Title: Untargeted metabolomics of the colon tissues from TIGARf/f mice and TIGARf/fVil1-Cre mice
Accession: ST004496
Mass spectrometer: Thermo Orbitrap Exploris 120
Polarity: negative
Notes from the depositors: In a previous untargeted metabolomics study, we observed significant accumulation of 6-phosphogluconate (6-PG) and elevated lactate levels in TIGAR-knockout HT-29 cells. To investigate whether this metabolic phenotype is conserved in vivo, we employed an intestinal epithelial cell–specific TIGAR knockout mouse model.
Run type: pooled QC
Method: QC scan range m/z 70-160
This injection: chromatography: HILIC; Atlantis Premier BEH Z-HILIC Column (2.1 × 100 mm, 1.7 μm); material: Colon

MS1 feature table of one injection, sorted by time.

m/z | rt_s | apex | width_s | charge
146.0590 | 273 | 5.6e3 | 4 | -
118.0159 | 273 | 8.5e4 | 10 | -
117.9287 | 273 | 6.8e4 | 4 | -
92.0128 | 273 | 4.1e4 | 4 | -
96.0091 | 273 | 3.6e4 | 10 | 1
79.0176 | 273 | 3.5e4 | 9 | -
112.9993 | 274 | 3.5e4 | 4 | -
103.0175 | 274 | 1.7e4 | 2 | -
75.0087 | 274 | 7.9e4 | 2 | -
114.0560 | 274 | 4.7e4 | 19 | -
116.0717 | 274 | 4.0e4 | 3 | 1
118.9269 | 274 | 1.9e4 | 22 | -
120.0371 | 274 | 8.2e3 | 24 | -
71.0138 | 275 | 2.5e4 | 2 | -
116.9306 | 275 | 1.1e4 | 5 | -
98.9490 | 275 | 9.0e4 | 2 | -
94.0298 | 275 | 7.6e3 | 2 | -
126.0309 | 276 | 8.5e4 | 7 | -
112.0152 | 276 | 5.0e4 | 2 | -
75.0087 | 276 | 7.2e4 | 3 | -
112.9856 | 276 | 6.5e4 | 9 | -
116.9724 | 276 | 2.5e4 | 7 | -
111.0201 | 276 | 9.3e4 | 3 | -
130.9922 | 276 | 2.7e4 | 63 | -
146.9735 | 276 | 2.6e4 | 36 | -
78.9590 | 276 | 2.2e4 | 3 | -
145.0268 | 277 | 8.6e4 | 9 | -
135.8948 | 277 | 4.4e4 | 20 | -
71.0138 | 277 | 2.8e4 | 3 | -
132.9002 | 277 | 2.6e4 | 35 | -
129.0193 | 277 | 1.5e4 | 20 | -
123.0311 | 277 | 7.6e3 | 3 | -
131.0350 | 277 | 6.2e3 | 21 | -
106.0411 | 277 | 5.5e3 | 4 | -
93.0094 | 277 | 6.2e4 | 12 | -
129.0557 | 277 | 2.5e4 | 10 | -
157.9707 | 277 | 1.3e4 | 4 | -
80.0016 | 278 | 1.2e5 | 3 | -
78.9590 | 278 | 2.7e4 | 5 | -
152.9958 | 278 | 2.7e4 | 3 | -
112.0405 | 278 | 1.1e4 | 4 | -
73.0295 | 278 | 9.0e4 | 4 | -
72.9931 | 278 | 4.0e4 | 5 | -
137.9866 | 278 | 4.9e3 | 4 | -
136.8917 | 279 | 1.2e5 | 7 | -
109.0156 | 279 | 6.8e4 | 4 | -
143.9156 | 279 | 2.4e4 | 104 | -
123.0312 | 279 | 9.9e3 | 3 | -
144.9156 | 279 | 4.7e3 | 12 | -
148.9701 | 279 | 4.8e4 | 36 | -
99.9258 | 279 | 3.4e4 | 20 | -
146.9870 | 279 | 2.0e4 | 40 | -
111.0312 | 279 | 1.1e4 | 13 | -
94.0299 | 279 | 9.3e3 | 6 | -
98.9490 | 280 | 9.0e4 | 5 | -
96.0091 | 280 | 3.8e4 | 10 | -
146.9596 | 280 | 3.0e4 | 5 | -
146.9584 | 280 | 2.6e4 | 11 | -
82.0290 | 280 | 2.5e4 | 1 | -
103.0176 | 280 | 1.8e4 | 7 | -
100.9336 | 280 | 6.2e3 | 18 | -
128.0717 | 280 | 6.1e3 | 112 | -
112.0465 | 280 | 5.7e3 | 11 | -
136.8916 | 280 | 1.2e5 | 11 | -
75.0087 | 280 | 7.1e4 | 2 | -
136.0264 | 280 | 4.9e4 | 11 | -
108.0315 | 280 | 3.8e4 | 17 | -
80.9168 | 280 | 2.4e4 | 12 | -
138.8899 | 280 | 5.4e3 | 14 | -
145.0267 | 281 | 8.4e4 | 2 | -
117.9287 | 281 | 7.3e4 | 6 | -
104.0128 | 281 | 7.0e4 | 4 | -
112.9856 | 281 | 6.2e4 | 7 | -
92.0254 | 281 | 4.5e4 | 3 | -
74.0247 | 281 | 1.2e5 | 8 | -
112.9992 | 281 | 3.2e4 | 7 | -
106.0285 | 281 | 2.9e4 | 8 | -
73.0295 | 282 | 9.4e4 | 9 | -
123.9021 | 282 | 5.3e4 | 11 | -
100.9461 | 282 | 3.0e4 | 5 | -
113.0357 | 282 | 2.6e4 | 17 | -
131.0461 | 282 | 1.9e4 | 8 | -
80.0017 | 282 | 1.1e5 | 3 | -
122.0346 | 282 | 2.1e4 | 25 | -
110.0248 | 282 | 1.7e4 | 69 | -
103.0175 | 282 | 1.7e4 | 5 | -
121.0156 | 283 | 8.9e4 | 11 | -
145.0268 | 283 | 8.2e4 | 4 | -
92.0254 | 283 | 4.6e4 | 2 | 1
92.0128 | 283 | 4.2e4 | 3 | -
119.0364 | 283 | 2.5e4 | 16 | -
118.9269 | 283 | 2.0e4 | 10 | -
99.9941 | 283 | 8.6e3 | 25 | -
80.0016 | 283 | 1.2e5 | 4 | -
126.0309 | 283 | 9.2e4 | 5 | -
104.0353 | 283 | 6.5e4 | 4 | 1
113.0550 | 283 | 3.8e4 | 13 | -
116.9724 | 283 | 2.5e4 | 10 | -
75.0087 | 284 | 7.6e4 | 3 | -
119.9469 | 284 | 6.3e4 | 2 | -
115.0037 | 284 | 2.0e4 | 16 | -
124.0073 | 284 | 1.2e4 | 17 | -
131.0348 | 284 | 9.9e3 | 7 | -
72.9931 | 284 | 4.7e4 | 3 | -
92.0254 | 284 | 4.3e4 | 3 | 1
79.0176 | 284 | 3.6e4 | 4 | -
141.0303 | 284 | 6.1e3 | 6 | -
125.0244 | 284 | 5.5e3 | 3 | -
146.9800 | 284 | 4.7e3 | 9 | -
74.0247 | 284 | 1.1e5 | 2 | -
98.9490 | 284 | 9.8e4 | 9 | -
109.0159 | 284 | 6.4e4 | 2 | -
129.0557 | 284 | 2.5e4 | 20 | 1
97.0295 | 284 | 4.9e3 | 16 | -
112.0153 | 285 | 5.3e4 | 10 | -
78.9189 | 285 | 2.1e4 | 33 | -
135.9710 | 285 | 1.4e4 | 30 | -
96.9600 | 285 | 8.1e3 | 35 | -
123.0312 | 285 | 7.8e3 | 8 | -
135.0424 | 286 | 1.2e5 | 4 | -
74.0247 | 286 | 1.0e5 | 3 | -
104.0128 | 286 | 6.7e4 | 9 | -
94.9806 | 286 | 5.9e4 | 9 | -
85.9996 | 286 | 3.8e4 | 13 | -
120.0211 | 286 | 3.0e4 | 2 | -
121.9440 | 286 | 2.4e4 | 20 | -
116.0254 | 286 | 2.0e4 | 32 | -
131.0348 | 286 | 1.1e4 | 6 | -
118.9182 | 286 | 4.7e3 | 14 | -
80.0016 | 286 | 1.1e5 | 1 | -
119.9470 | 286 | 6.3e4 | 3 | -
71.0138 | 286 | 3.1e4 | 11 | -
102.0560 | 287 | 2.2e4 | 18 | -
119.9472 | 287 | 5.5e4 | 3 | -
92.0254 | 287 | 4.8e4 | 10 | -
136.0264 | 287 | 4.4e4 | 12 | 1
94.0299 | 287 | 1.0e4 | 5 | -
116.0717 | 288 | 4.5e4 | 8 | -
94.9806 | 288 | 6.0e4 | 5 | -
111.0200 | 289 | 1.0e5 | 8 | 1
114.0560 | 289 | 4.7e4 | 5 | -
83.0276 | 289 | 6.5e3 | 10 | -
121.0156 | 289 | 8.9e4 | 3 | -
98.9491 | 289 | 8.7e4 | 3 | -
145.0268 | 289 | 8.4e4 | 8 | -
118.0159 | 289 | 8.1e4 | 7 | -
117.9287 | 289 | 7.1e4 | 4 | -
109.0156 | 289 | 6.4e4 | 5 | -
98.0247 | 289 | 4.9e4 | 4 | -
96.0091 | 289 | 3.5e4 | 6 | -
100.9461 | 289 | 3.1e4 | 7 | -
137.8918 | 289 | 1.6e4 | 94 | -
75.0087 | 290 | 7.1e4 | 4 | -
112.0536 | 290 | 1.6e4 | 12 | -
116.9306 | 290 | 1.2e4 | 12 | -
104.0128 | 290 | 6.1e4 | 2 | -
112.9225 | 290 | 3.1e4 | 2 | -
123.0311 | 290 | 7.5e3 | 5 | -
89.0281 | 291 | 6.2e3 | 4 | -
135.0424 | 292 | 1.2e5 | 6 | -
73.0295 | 292 | 9.0e4 | 9 | -
114.0563 | 292 | 3.8e4 | 4 | -
115.0037 | 292 | 2.0e4 | 6 | -
112.0406 | 292 | 1.3e4 | 11 | -
112.0464 | 292 | 6.0e3 | 3 | -
112.0153 | 292 | 4.6e4 | 6 | -
111.0088 | 292 | 1.7e4 | 31 | -
74.0247 | 293 | 8.9e4 | 1 | -
93.0094 | 293 | 4.4e4 | 3 | -
118.9269 | 293 | 2.0e4 | 8 | -
103.0176 | 293 | 1.7e4 | 9 | -
75.0088 | 293 | 6.9e4 | 2 | 1
98.0247 | 293 | 5.4e4 | 8 | -
111.0311 | 293 | 9.2e3 | 2 | -
74.0247 | 293 | 9.2e4 | 10 | -
126.0309 | 293 | 8.8e4 | 10 | -
116.9725 | 293 | 2.6e4 | 16 | -
102.0641 | 293 | 7.0e3 | 40 | -
136.8917 | 294 | 1.2e5 | 14 | -
118.0160 | 294 | 8.3e4 | 3 | -
94.9806 | 294 | 6.3e4 | 9 | -
71.0138 | 294 | 3.1e4 | 7 | -
93.0094 | 294 | 6.0e4 | 7 | -
116.0717 | 294 | 3.9e4 | 2 | -
123.0311 | 294 | 8.0e3 | 2 | -
108.0315 | 295 | 3.3e4 | 2 | -
131.0348 | 295 | 1.2e4 | 5 | -
94.0299 | 295 | 9.6e3 | 8 | -
101.0608 | 295 | 1.0e5 | 19 | -
75.0087 | 295 | 7.1e4 | 3 | -
99.9257 | 295 | 3.2e4 | 3 | -
112.0406 | 295 | 9.8e3 | 4 | -
80.0016 | 296 | 1.1e5 | 7 | -
98.0248 | 296 | 5.1e4 | 2 | -
109.9996 | 296 | 6.9e3 | 14 | -
117.9287 | 296 | 8.0e4 | 8 | -
112.9856 | 296 | 5.7e4 | 8 | -
112.0153 | 296 | 4.5e4 | 6 | -
79.0176 | 296 | 3.3e4 | 14 | -
90.0097 | 296 | 3.2e4 | 13 | -
112.9993 | 296 | 3.1e4 | 13 | -
122.0247 | 296 | 1.2e4 | 54 | -
123.0311 | 296 | 6.7e3 | 2 | -
123.0088 | 296 | 5.2e3 | 7 | -
111.0201 | 297 | 8.8e4 | 4 | -
136.0264 | 297 | 4.3e4 | 2 | 1
116.9306 | 297 | 1.0e4 | 3 | -
84.9907 | 297 | 1.1e5 | 2 | -
108.0315 | 297 | 3.7e4 | 3 | -
100.9461 | 297 | 2.8e4 | 3 | -
87.0451 | 297 | 2.2e4 | 38 | -
131.0826 | 297 | 1.8e4 | 3 | -
111.0088 | 297 | 1.6e4 | 8 | -
109.0156 | 298 | 6.4e4 | 3 | -
92.0128 | 298 | 4.1e4 | 10 | -
112.9993 | 298 | 3.2e4 | 3 | -
71.0138 | 298 | 3.1e4 | 4 | -
131.0349 | 298 | 2.6e4 | 3 | -
103.0176 | 298 | 1.7e4 | 9 | -
111.0200 | 298 | 1.0e5 | 7 | -
73.0295 | 298 | 9.2e4 | 5 | -
116.0717 | 298 | 3.8e4 | 4 | -
112.0405 | 298 | 1.1e4 | 5 | -
123.0311 | 298 | 9.0e3 | 16 | -
80.0016 | 299 | 1.1e5 | 2 | -
125.0431 | 299 | 2.6e4 | 11 | -
95.0251 | 299 | 2.1e4 | 13 | -
120.0371 | 299 | 9.0e3 | 7 | -
118.9327 | 299 | 7.8e3 | 118 | -
84.9907 | 300 | 1.1e5 | 3 | -
113.0550 | 300 | 3.5e4 | 3 | -
112.0465 | 300 | 6.0e3 | 19 | -
116.9231 | 300 | 5.4e3 | 9 | -
121.0156 | 300 | 8.6e4 | 14 | -
146.9586 | 300 | 2.8e4 | 13 | -
146.9594 | 300 | 2.5e4 | 12 | -
141.0110 | 300 | 1.4e4 | 3 | -
130.0873 | 301 | 5.5e4 | 9 | -
96.0091 | 301 | 3.8e4 | 3 | -
80.0016 | 301 | 1.1e5 | 6 | -
136.0264 | 301 | 4.8e4 | 4 | -
122.0346 | 301 | 2.0e4 | 16 | -
101.0608 | 302 | 1.0e5 | 10 | -
98.9490 | 302 | 9.4e4 | 3 | -
74.0247 | 302 | 8.0e4 | 2 | -
75.0087 | 302 | 6.9e4 | 2 | -
98.0248 | 302 | 5.0e4 | 5 | -
118.0297 | 302 | 6.1e3 | 5 | -
84.9907 | 302 | 1.1e5 | 10 | -
109.0156 | 302 | 6.4e4 | 8 | -
112.9856 | 302 | 5.7e4 | 11 | -
98.0247 | 302 | 5.5e4 | 3 | -
116.9306 | 302 | 1.2e4 | 3 | -
135.0424 | 303 | 1.2e5 | 12 | -
96.0091 | 303 | 3.8e4 | 2 | -
118.9269 | 303 | 2.0e4 | 26 | -
102.0560 | 303 | 1.8e4 | 2 | -
112.9225 | 303 | 3.4e4 | 9 | -
90.0097 | 303 | 3.4e4 | 4 | -
71.0138 | 303 | 3.3e4 | 10 | -
112.9992 | 303 | 3.3e4 | 9 | -
132.9002 | 303 | 2.0e4 | 65 | -
120.0356 | 303 | 1.4e4 | 3 | -
94.0299 | 303 | 8.8e3 | 7 | -
75.0087 | 303 | 6.7e4 | 3 | -
112.0153 | 303 | 5.0e4 | 8 | -
79.0176 | 303 | 3.5e4 | 16 | -
131.0348 | 303 | 1.3e4 | 4 | -
118.0159 | 304 | 8.3e4 | 8 | -
145.0268 | 304 | 8.2e4 | 11 | -
117.9287 | 304 | 7.9e4 | 12 | -
104.0128 | 304 | 7.1e4 | 11 | -
111.0088 | 304 | 1.3e4 | 2 | -
74.0247 | 304 | 8.8e4 | 3 | -
126.0309 | 304 | 8.6e4 | 9 | -
132.8678 | 304 | 2.6e4 | 14 | -
115.0037 | 304 | 2.4e4 | 14 | -
111.0200 | 305 | 9.7e4 | 7 | -
73.0295 | 305 | 9.4e4 | 5 | -
94.9806 | 305 | 6.6e4 | 9 | -
72.9931 | 305 | 3.8e4 | 7 | -
102.0560 | 305 | 2.0e4 | 3 | -
120.0249 | 305 | 6.7e3 | 2 | -
89.0205 | 305 | 6.1e3 | 5 | -
116.0717 | 306 | 3.9e4 | 6 | -
103.0036 | 306 | 9.9e3 | 8 | -
94.9808 | 306 | 6.3e4 | 4 | -
103.0175 | 306 | 1.5e4 | 2 | -
109.0156 | 307 | 6.3e4 | 8 | -
121.9440 | 307 | 2.3e4 | 14 | -
80.0016 | 307 | 1.1e5 | 5 | -
102.0560 | 307 | 2.1e4 | 4 | -
118.0298 | 307 | 6.7e3 | 6 | -
112.0153 | 308 | 4.7e4 | 4 | -
116.0717 | 308 | 3.9e4 | 15 | 1
98.0247 | 308 | 5.4e4 | 14 | -
136.0264 | 308 | 4.4e4 | 11 | -
90.0097 | 308 | 2.8e4 | 5 | -
131.0348 | 308 | 1.0e4 | 4 | -
126.0309 | 309 | 8.7e4 | 5 | -
119.9470 | 309 | 5.6e4 | 6 | -
114.9206 | 309 | 1.2e4 | 30 | -
125.0431 | 309 | 2.1e4 | 117 | -
83.0268 | 309 | 1.1e4 | 2 | -
123.9020 | 310 | 5.6e4 | 13 | -
148.9701 | 310 | 4.1e4 | 3 | -
85.0294 | 310 | 3.0e4 | 17 | -
112.0565 | 310 | 6.3e3 | 4 | -
80.0016 | 310 | 1.2e5 | 4 | -
101.0609 | 310 | 9.2e4 | 3 | -
145.0268 | 310 | 8.1e4 | 6 | -
118.0159 | 310 | 7.9e4 | 6 | -
75.0087 | 310 | 7.3e4 | 5 | -
108.0315 | 310 | 3.6e4 | 13 | -
111.0200 | 311 | 9.8e4 | 6 | 1
103.0176 | 311 | 1.6e4 | 6 | -
109.0158 | 311 | 5.7e4 | 2 | -
90.0097 | 311 | 2.9e4 | 3 | 1
148.9701 | 312 | 3.7e4 | 2 | -
136.8916 | 312 | 9.6e4 | 2 | -
126.0309 | 312 | 8.4e4 | 2 | -
104.0128 | 312 | 6.1e4 | 1 | -
102.0560 | 312 | 2.2e4 | 6 | -
83.0277 | 312 | 1.1e4 | 5 | -
131.0348 | 312 | 1.0e4 | 6 | -
98.9490 | 313 | 9.0e4 | 10 | -
75.0087 | 313 | 6.7e4 | 2 | -
118.0159 | 313 | 7.8e4 | 3 | -
127.8973 | 313 | 9.4e3 | 97 | -
146.9586 | 313 | 2.3e4 | 8 | -
117.9287 | 314 | 7.1e4 | 6 | -
110.9853 | 314 | 3.4e4 | 3 | -
112.0466 | 314 | 6.2e3 | 14 | -
74.0247 | 314 | 8.2e4 | 2 | -
112.9856 | 314 | 5.4e4 | 3 | -
141.0097 | 314 | 1.4e4 | 9 | -
80.0016 | 315 | 1.1e5 | 2 | -
145.0267 | 315 | 8.3e4 | 2 | -
99.9262 | 315 | 2.9e4 | 2 | -
146.9587 | 315 | 2.5e4 | 9 | -
114.9205 | 315 | 1.0e4 | 29 | -
116.9230 | 315 | 5.0e3 | 10 | -
111.0200 | 316 | 9.9e4 | 3 | -
73.0295 | 316 | 9.6e4 | 12 | -
115.0037 | 316 | 2.6e4 | 10 | -
116.0353 | 316 | 1.8e4 | 34 | -
141.0113 | 316 | 1.3e4 | 4 | -
120.0258 | 316 | 7.7e3 | 10 | -
112.0467 | 316 | 6.2e3 | 8 | -
141.0051 | 316 | 4.7e3 | 7 | -
112.9993 | 316 | 3.2e4 | 4 | -
123.0310 | 316 | 7.6e3 | 4 | -
85.0065 | 316 | 7.0e3 | 2 | -
98.9490 | 317 | 8.3e4 | 6 | -
130.0873 | 317 | 5.5e4 | 16 | -
114.0560 | 317 | 4.3e4 | 14 | -
146.9591 | 317 | 3.0e4 | 9 | -
90.0277 | 318 | 3.1e4 | 34 | -
112.0568 | 318 | 6.0e3 | 8 | -
119.0364 | 318 | 2.4e4 | 16 | -
98.9490 | 319 | 8.9e4 | 7 | -
115.0036 | 319 | 4.3e4 | 4 | -
71.0138 | 319 | 4.0e4 | 7 | -
136.8916 | 319 | 1.1e5 | 29 | -
133.0142 | 319 | 9.1e4 | 20 | -
111.0200 | 319 | 9.1e4 | 1 | -
126.0309 | 319 | 8.8e4 | 11 | -
104.0128 | 319 | 8.4e4 | 4 | -
109.0156 | 319 | 7.4e4 | 7 | -
75.0087 | 319 | 6.7e4 | 10 | 1
92.0254 | 319 | 4.9e4 | 16 | -
129.0193 | 319 | 2.1e4 | 23 | -
111.0088 | 319 | 1.4e4 | 14 | -
131.0347 | 319 | 9.9e3 | 4 | -
107.0363 | 319 | 9.1e3 | 41 | -
108.0203 | 319 | 7.4e3 | 93 | -
129.0328 | 319 | 5.2e3 | 4 | -
84.0454 | 319 | 5.1e3 | 3 | -
97.0294 | 319 | 5.1e3 | 10 | -
137.9866 | 319 | 4.8e3 | 5 | -
74.0247 | 320 | 1.0e5 | 8 | -
145.0268 | 320 | 9.9e4 | 5 | -
112.0152 | 320 | 6.3e4 | 15 | -
136.0264 | 320 | 5.8e4 | 13 | -
92.0128 | 320 | 5.0e4 | 21 | 1
108.0315 | 320 | 4.9e4 | 8 | -
79.0176 | 320 | 4.2e4 | 6 | -
100.9461 | 320 | 3.7e4 | 57 | -
90.0097 | 320 | 3.2e4 | 19 | -
122.0345 | 320 | 2.3e4 | 3 | -
103.0175 | 320 | 2.2e4 | 6 | -
107.0125 | 320 | 1.9e4 | 54 | -
116.0254 | 320 | 1.9e4 | 15 | -
103.0037 | 320 | 1.5e4 | 40 | -
122.0234 | 320 | 1.5e4 | 16 | -
112.0406 | 320 | 1.2e4 | 24 | -
136.0152 | 320 | 1.1e4 | 47 | -
100.0404 | 320 | 8.9e3 | 8 | -
100.0040 | 320 | 7.2e3 | 57 | -
76.0067 | 320 | 6.8e3 | 10 | -
